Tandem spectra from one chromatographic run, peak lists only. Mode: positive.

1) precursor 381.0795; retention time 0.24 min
127.0372:7%, 131.0184:11%,
137.0191:10%, 143.0177:45%,
144.0205:9%, 145.0097:9%,
152.0248:9%, 155.0211:17%,
156.0234:7%, 160.0129:9%,
161.0285:50%, 173.0292:34%,
174.0315:8%, 182.0354:10%,
185.0301:7%, 191.0392:26%,
200.0446:37%, 201.0092:7%,
203.0513:100%, 204.0569:7%,
263.0567:10%, 381.0806:57%

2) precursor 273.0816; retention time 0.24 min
85.0289:9%, 101.0084:10%,
119.0186:10%, 127.0375:8%,
131.0183:12%, 143.0187:100%,
144.0200:13%, 145.0170:14%,
155.0184:55%, 156.0200:8%,
161.0283:83%, 162.0299:11%,
163.0269:13%, 167.0192:10%,
173.0290:74%, 174.0300:9%,
175.0267:10%, 185.0287:25%,
191.0396:9%, 203.0388:24%,
221.0507:10%, 263.0586:13%

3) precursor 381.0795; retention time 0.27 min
111.0444:5%, 127.0380:10%,
138.0578:4%, 143.0164:7%,
164.0290:5%, 173.0314:5%,
174.9710:6%, 186.9679:5%,
200.0434:10%, 203.0521:100%,
204.0570:8%, 204.9787:5%,
218.1389:7%, 234.9904:5%,
381.0811:17%

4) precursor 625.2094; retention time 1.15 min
331.9525:2%, 351.9606:1%,
393.9702:3%, 413.9756:2%,
415.9712:2%, 455.9880:3%,
475.9940:3%, 477.9883:5%,
540.0062:13%, 541.0097:2%,
558.0159:4%, 622.0286:100%,
623.0320:23%, 625.2083:2%

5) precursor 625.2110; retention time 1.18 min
331.9532:2%, 351.9577:1%,
393.9707:3%, 413.9754:2%,
415.9717:2%, 455.9874:3%,
475.9919:3%, 477.9891:5%,
540.0057:12%, 541.0093:2%,
558.0161:5%, 622.0289:100%,
623.0323:25%, 625.2095:1%

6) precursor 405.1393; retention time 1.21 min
109.0303:3%, 121.0278:100%,
122.0307:5%, 139.0387:30%,
265.0717:17%, 283.0807:6%

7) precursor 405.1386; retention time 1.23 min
97.0281:4%, 109.0259:6%,
121.0277:100%, 122.0283:6%,
139.0390:18%, 140.0391:5%,
265.0689:15%, 283.0775:10%

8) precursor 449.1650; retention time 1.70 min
85.0282:3%, 109.0277:5%,
121.0279:100%, 122.0302:10%,
127.0374:5%, 131.0698:4%,
137.0591:5%, 139.0380:28%,
145.0495:3%, 265.0699:20%,
283.0792:12%, 284.0797:3%

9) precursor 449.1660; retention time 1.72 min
97.0296:5%, 109.0275:3%,
121.0273:100%, 122.0328:5%,
127.0360:4%, 139.0378:27%,
265.0726:11%, 283.0810:14%

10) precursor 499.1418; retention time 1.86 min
163.0393:3%, 499.1419:100%

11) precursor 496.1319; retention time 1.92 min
135.0422:5%, 145.0270:7%,
163.0381:100%, 164.0410:11%,
307.0795:12%, 325.0895:7%,
496.1336:5%

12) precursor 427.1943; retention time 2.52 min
425.1865:5%, 427.1930:100%

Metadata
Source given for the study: food metagenome
Mass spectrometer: maXis
Food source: plant
Method: C18 reverse phase UHPLC, maXis Impact HD, ESI positive, LC-MS/MS
Extract: ethanol-water (19:1)
Material: dried rosemary
Data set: GFOP - Food - Italy - Italy plate1
MassIVE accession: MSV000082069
